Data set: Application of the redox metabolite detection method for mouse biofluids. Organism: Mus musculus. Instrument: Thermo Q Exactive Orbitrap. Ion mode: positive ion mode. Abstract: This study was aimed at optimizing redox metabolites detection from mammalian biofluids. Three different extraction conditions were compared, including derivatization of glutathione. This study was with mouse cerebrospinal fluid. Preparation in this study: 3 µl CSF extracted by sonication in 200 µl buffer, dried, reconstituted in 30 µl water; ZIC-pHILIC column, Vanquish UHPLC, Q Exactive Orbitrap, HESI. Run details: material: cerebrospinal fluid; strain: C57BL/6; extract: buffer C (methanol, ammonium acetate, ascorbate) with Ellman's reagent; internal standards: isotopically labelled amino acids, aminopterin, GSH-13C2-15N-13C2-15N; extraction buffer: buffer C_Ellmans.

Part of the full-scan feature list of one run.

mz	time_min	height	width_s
612.181	11.36	2.6e4	20
146.165	11.36	2.3e4	28
268.190	11.36	2.2e4	9
265.111	11.39	8.7e4	31
214.032	11.39	7.5e4	33
260.196	11.39	4.5e4	15
557.246	11.39	4.3e4	28
350.326	11.39	3.6e4	81
211.169	11.39	2.9e4	18
154.086	11.39	2.8e4	11
142.086	11.39	2.8e4	18
234.149	11.39	2.8e4	15
212.164	11.39	2.2e4	9
317.149	11.39	2.2e4	11
277.179	11.39	2.0e4	18
236.113	11.39	2.0e4	24
340.393	11.39	1.8e4	9
139.018	11.43	1.1e5	46
202.921	11.43	5.8e4	24
144.927	11.43	4.4e4	33
302.989	11.43	4.3e4	28
318.967	11.43	3.9e4	33
186.944	11.43	3.8e4	31
327.252	11.43	3.6e4	39
150.121	11.43	3.3e4	79
521.381	11.43	2.9e4	11
156.149	11.43	2.8e4	35
225.196	11.43	2.7e4	20
192.050	11.43	2.4e4	20
189.148	11.43	2.3e4	26
168.138	11.43	2.1e4	31
109.101	11.43	1.7e4	11
283.957	11.47	5.8e4	22
100.024	11.47	4.8e4	334
127.075	11.47	2.4e4	20
160.120	11.50	2.1e4	26
218.984	11.50	1.9e4	9
220.182	11.50	1.9e4	15
177.039	11.54	5.5e4	7
125.038	11.54	4.6e4	37
75.093	11.54	4.2e4	42
185.092	11.54	3.9e4	33
132.102	11.54	3.1e4	42
120.065	11.54	3.1e4	9
140.118	11.54	3.0e4	79
117.102	11.54	3.0e4	92
332.999	11.54	2.4e4	9
230.175	11.54	2.4e4	18
431.383	11.54	2.4e4	9
621.439	11.54	2.2e4	28
361.365	11.54	2.0e4	22
752.513	11.54	1.8e4	9
74.098	11.58	4.4e4	11
113.060	11.58	3.7e4	85
190.924	11.58	2.9e4	18
196.941	11.58	2.6e4	15
708.487	11.58	2.5e4	11
214.939	11.58	2.4e4	9
432.237	11.58	2.1e4	9
374.974	11.61	4.4e4	13
72.081	11.61	4.0e4	55
215.973	11.61	3.8e4	18
305.268	11.61	2.9e4	61
285.200	11.61	2.8e4	13
231.950	11.61	2.3e4	13
236.051	11.61	2.1e4	9
211.169	11.61	2.1e4	11
121.101	11.61	2.0e4	13
170.129	11.61	1.9e4	13
194.154	11.61	1.9e4	11
139.087	11.61	1.8e4	11
195.025	11.65	9.9e4	15
217.007	11.65	9.2e4	20
232.984	11.65	5.8e4	15
211.002	11.65	5.5e4	15
268.913	11.65	3.8e4	9
166.107	11.65	3.5e4	90
229.235	11.65	2.8e4	13
251.046	11.65	2.7e4	11
237.169	11.65	2.7e4	9
352.903	11.65	2.6e4	9
99.055	11.65	2.4e4	11
211.019	11.65	2.3e4	20
300.201	11.65	2.0e4	9
606.975	11.69	4.8e4	18
281.953	11.69	4.6e4	11
134.966	11.69	4.5e4	15
124.041	11.69	4.5e4	68
191.958	11.69	3.5e4	15
390.951	11.69	3.2e4	11
287.957	11.69	3.0e4	11
172.922	11.69	2.9e4	11
166.064	11.69	2.7e4	33
166.046	11.69	2.5e4	48
193.991	11.69	2.4e4	13
123.080	11.69	2.1e4	13
193.008	11.69	1.9e4	9
226.159	11.72	2.9e4	11
157.122	11.72	2.7e4	35
362.211	11.72	2.6e4	11
203.143	11.72	2.5e4	13
268.190	11.72	2.5e4	15
122.060	11.72	2.3e4	11
220.177	11.72	2.3e4	22
174.112	11.72	2.1e4	11
221.149	11.76	4.8e4	18
580.322	11.76	4.8e4	74
380.241	11.76	4.6e4	212
340.267	11.76	3.6e4	63
177.039	11.76	3.3e4	22
312.228	11.76	3.3e4	15
222.112	11.76	2.6e4	42
380.336	11.76	2.6e4	11
278.268	11.76	1.9e4	18
124.087	11.80	1.1e5	525
175.144	11.80	4.0e4	20
641.148	11.80	4.0e4	15
166.097	11.80	3.9e4	151
364.136	11.80	3.5e4	28
685.202	11.80	3.1e4	24
122.096	11.80	2.9e4	50
75.093	11.80	2.5e4	15
355.284	11.80	2.4e4	9
520.436	11.80	2.3e4	20
332.005	11.80	2.2e4	13
533.387	11.80	2.2e4	11
112.039	11.80	2.1e4	24
129.066	11.80	2.1e4	18
310.086	11.83	7.5e4	15
613.158	11.83	6.9e4	18
600.519	11.83	2.7e4	33
226.097	11.83	2.6e4	26
158.118	11.83	2.6e4	44
183.101	11.83	2.5e4	61
118.068	11.83	2.3e4	15
192.050	11.83	2.1e4	9
185.117	11.83	2.0e4	13
247.226	11.83	1.7e4	11
218.974	11.87	5.3e4	18
284.869	11.87	4.8e4	13
183.965	11.87	4.0e4	13
394.352	11.87	3.6e4	46
138.055	11.87	3.3e4	88
374.062	11.87	3.3e4	90
221.008	11.87	3.1e4	9
140.126	11.87	2.9e4	18
170.117	11.87	2.8e4	11
125.096	11.87	2.5e4	17
332.999	11.87	2.3e4	9
166.071	11.87	1.9e4	11
244.023	11.90	6.7e4	15
260.001	11.90	6.6e4	15
240.956	11.90	5.1e4	11
224.979	11.90	5.0e4	15
488.300	11.90	4.0e4	123
202.997	11.90	3.8e4	15
382.836	11.90	3.6e4	9
180.894	11.90	3.5e4	13
132.102	11.90	3.2e4	24
102.091	11.90	3.0e4	134
226.159	11.90	2.9e4	24
127.075	11.90	2.6e4	13
236.985	11.90	2.6e4	9
153.127	11.90	2.4e4	11
234.149	11.90	2.4e4	24
178.035	11.94	3.3e4	88
421.321	11.94	3.2e4	96
385.896	11.94	3.1e4	11
107.070	11.94	2.6e4	57
111.055	11.94	2.3e4	17
204.913	11.94	2.3e4	9
131.085	11.94	2.2e4	11
126.091	11.94	1.9e4	20
144.065	11.98	8.3e4	55
126.055	11.98	6.1e4	88
482.404	11.98	4.6e4	181
173.165	11.98	4.6e4	238
568.032	11.98	4.3e4	20
468.389	11.98	3.5e4	37
238.180	11.98	3.4e4	46
363.914	11.98	3.1e4	11
382.946	11.98	3.1e4	9
336.310	11.98	2.8e4	22
431.384	11.98	2.7e4	15
185.117	11.98	2.2e4	11
143.154	11.98	2.2e4	11
137.071	11.98	1.9e4	9
160.120	11.98	1.8e4	9
124.040	12.01	3.5e4	151
252.159	12.01	3.3e4	59
197.154	12.01	2.5e4	37
168.138	12.01	2.1e4	22
137.096	12.01	2.0e4	13
230.175	12.01	1.9e4	11
297.057	12.05	5.6e4	26
256.030	12.05	4.4e4	13
274.040	12.05	3.2e4	15
472.339	12.05	3.0e4	37
136.950	12.05	2.9e4	20
120.044	12.05	2.9e4	68
123.080	12.05	2.8e4	9
278.012	12.05	2.2e4	17
232.042	12.09	6.6e4	28
557.246	12.09	4.9e4	48
493.349	12.09	3.9e4	28
521.381	12.09	3.5e4	24
460.269	12.09	3.3e4	37
425.287	12.09	3.2e4	20
255.008	12.09	3.1e4	46
435.979	12.09	2.8e4	17
215.016	12.09	2.6e4	11
493.407	12.09	2.4e4	24
117.102	12.09	2.4e4	13
127.112	12.09	1.9e4	42
345.049	12.12	7.6e4	24
250.051	12.12	6.6e4	22
214.180	12.12	4.9e4	243
444.331	12.12	4.3e4	127
384.938	12.12	3.4e4	24
343.912	12.12	3.3e4	20
327.252	12.12	3.2e4	31
573.491	12.12	3.1e4	53
72.081	12.12	2.9e4	13
138.091	12.12	2.9e4	81
170.165	12.12	2.4e4	28
220.925	12.12	2.0e4	9
201.160	12.12	1.8e4	15
302.989	12.16	1.1e5	31
318.966	12.16	9.3e4	26
322.034	12.16	8.1e4	22
296.985	12.16	6.9e4	24
259.939	12.16	5.2e4	22
236.998	12.16	4.7e4	33
498.916	12.16	4.7e4	15
244.190	12.16	3.2e4	166
476.934	12.16	3.0e4	15
179.064	12.16	2.6e4	42
157.122	12.16	2.4e4	20
284.991	12.20	7.7e4	24
499.950	12.20	6.9e4	20
304.023	12.20	6.2e4	22
483.972	12.20	6.0e4	22
482.938	12.20	3.3e4	15
679.898	12.20	3.0e4	13
277.179	12.20	2.6e4	22
193.122	12.20	2.0e4	9
418.961	12.23	9.5e4	9
221.003	12.23	5.6e4	24
278.974	12.23	5.4e4	26
301.955	12.23	5.4e4	31
185.092	12.23	5.1e4	15
177.039	12.23	4.7e4	9
261.120	12.23	4.7e4	74
129.066	12.23	4.1e4	11
160.181	12.23	3.9e4	116
198.112	12.23	3.9e4	120
600.004	12.23	3.5e4	17
117.102	12.23	3.0e4	20
375.223	12.23	2.9e4	11
536.006	12.23	2.9e4	15
457.157	12.23	2.8e4	28
154.086	12.23	2.8e4	44
265.946	12.23	2.7e4	24
359.079	12.23	2.7e4	11
685.914	12.23	2.2e4	9
434.140	12.27	5.1e4	13
211.169	12.27	2.4e4	33
185.117	12.27	2.3e4	13
180.044	12.27	2.0e4	11
349.929	12.31	3.9e4	33
758.219	12.31	2.6e4	55
237.169	12.31	2.5e4	20
107.070	12.31	2.4e4	13
166.046	12.31	2.3e4	13
218.988	12.34	3.9e4	13
251.046	12.34	3.1e4	26
570.456	12.34	3.1e4	42
367.927	12.34	3.0e4	24
383.904	12.34	2.8e4	31
189.148	12.34	2.6e4	39
336.310	12.34	2.5e4	9
614.482	12.34	2.5e4	9
308.279	12.34	2.4e4	9
202.068	12.34	2.3e4	20
139.075	12.38	3.2e4	55
206.067	12.38	3.1e4	52
209.153	12.38	3.0e4	9
111.055	12.38	2.3e4	15
175.112	12.38	2.1e4	9
170.165	12.38	2.0e4	11
253.179	12.41	3.5e4	70
280.104	12.41	3.0e4	18
332.999	12.41	2.9e4	28
268.190	12.41	2.7e4	31
180.102	12.41	2.5e4	9
222.112	12.41	2.2e4	9
185.154	12.41	2.1e4	9
234.148	12.41	1.9e4	13
174.998	12.45	3.7e4	48
150.121	12.45	3.2e4	31
75.093	12.45	3.0e4	15
190.050	12.45	3.0e4	85
203.143	12.45	2.8e4	15
181.122	12.45	2.5e4	20
685.201	12.45	2.4e4	13
156.102	12.45	2.2e4	20
120.089	12.45	1.7e4	13
226.159	12.49	2.5e4	33
196.980	12.49	2.5e4	11
445.119	12.49	2.1e4	24
160.120	12.49	2.1e4	24
115.075	12.49	1.9e4	15
113.060	12.52	3.3e4	77
211.169	12.52	2.4e4	66
305.268	12.52	2.3e4	24
189.148	12.52	2.2e4	24
317.149	12.52	2.1e4	26
157.086	12.52	1.8e4	9
122.060	12.52	1.8e4	9
298.187	12.56	8.0e4	22
449.366	12.56	3.7e4	46
521.381	12.56	3.4e4	28
140.118	12.56	3.4e4	74
154.086	12.56	3.2e4	24
122.096	12.56	3.0e4	72
280.162	12.56	2.7e4	22
172.097	12.56	2.4e4	22
142.086	12.56	2.3e4	22
197.017	12.56	2.3e4	9
107.070	12.56	2.2e4	39
277.179	12.56	1.9e4	18
181.090	12.56	1.9e4	9
147.076	12.60	3.7e4	33
127.075	12.60	2.9e4	18
129.066	12.60	2.6e4	9
223.064	12.60	2.4e4	11
131.086	12.63	3.2e4	11
229.235	12.63	2.6e4	13
236.113	12.63	2.4e4	28
169.086	12.63	2.1e4	9
127.112	12.63	2.0e4	11
220.919	12.67	3.0e4	18
188.129	12.67	2.3e4	26
556.441	12.67	1.7e4	9
174.992	12.71	4.6e4	81
164.930	12.71	4.3e4	124
166.097	12.71	3.5e4	42
358.979	12.71	3.4e4	77
178.123	12.71	3.1e4	164
238.180	12.71	2.5e4	9
185.154	12.71	2.5e4	13
118.068	12.71	2.4e4	9
186.185	12.71	2.4e4	33
363.055	12.71	1.8e4	13
157.122	12.74	2.7e4	15
139.087	12.74	2.6e4	33
464.143	12.74	2.4e4	13
472.339	12.74	2.3e4	31
226.097	12.74	2.3e4	24
612.181	12.74	2.1e4	18
82.014	12.78	5.9e4	587
274.944	12.78	2.1e4	11
74.099	12.82	4.5e4	13
312.167	12.82	3.7e4	70
203.955	12.82	3.3e4	42
120.044	12.82	2.8e4	20
362.211	12.82	2.8e4	26
332.005	12.82	2.6e4	15
336.310	12.82	2.5e4	18
194.154	12.82	2.3e4	15
220.177	12.82	2.3e4	22
185.092	12.82	2.1e4	22
136.076	12.82	2.0e4	15
115.087	12.85	5.6e4	24
664.462	12.85	5.3e4	26
137.984	12.85	3.6e4	140
166.064	12.85	3.2e4	18
195.974	12.85	3.0e4	39
400.305	12.85	2.7e4	9
183.102	12.85	2.5e4	59
375.937	12.85	2.5e4	13
142.086	12.85	2.5e4	22
212.164	12.85	2.5e4	18
170.165	12.85	2.5e4	26
185.117	12.85	2.4e4	20
230.175	12.85	2.3e4	9
708.487	12.85	2.1e4	9
274.910	12.85	2.0e4	13
556.441	12.85	1.8e4	9
520.435	12.85	1.7e4	20
122.006	12.89	6.2e4	272
116.107	12.89	3.2e4	11
125.096	12.89	2.6e4	85
101.071	12.89	2.5e4	26
417.039	12.89	2.4e4	35
260.912	12.89	2.4e4	22
251.046	12.89	2.3e4	20
118.068	12.89	2.2e4	35
141.051	12.93	1.1e5	535
371.022	12.93	3.9e4	20
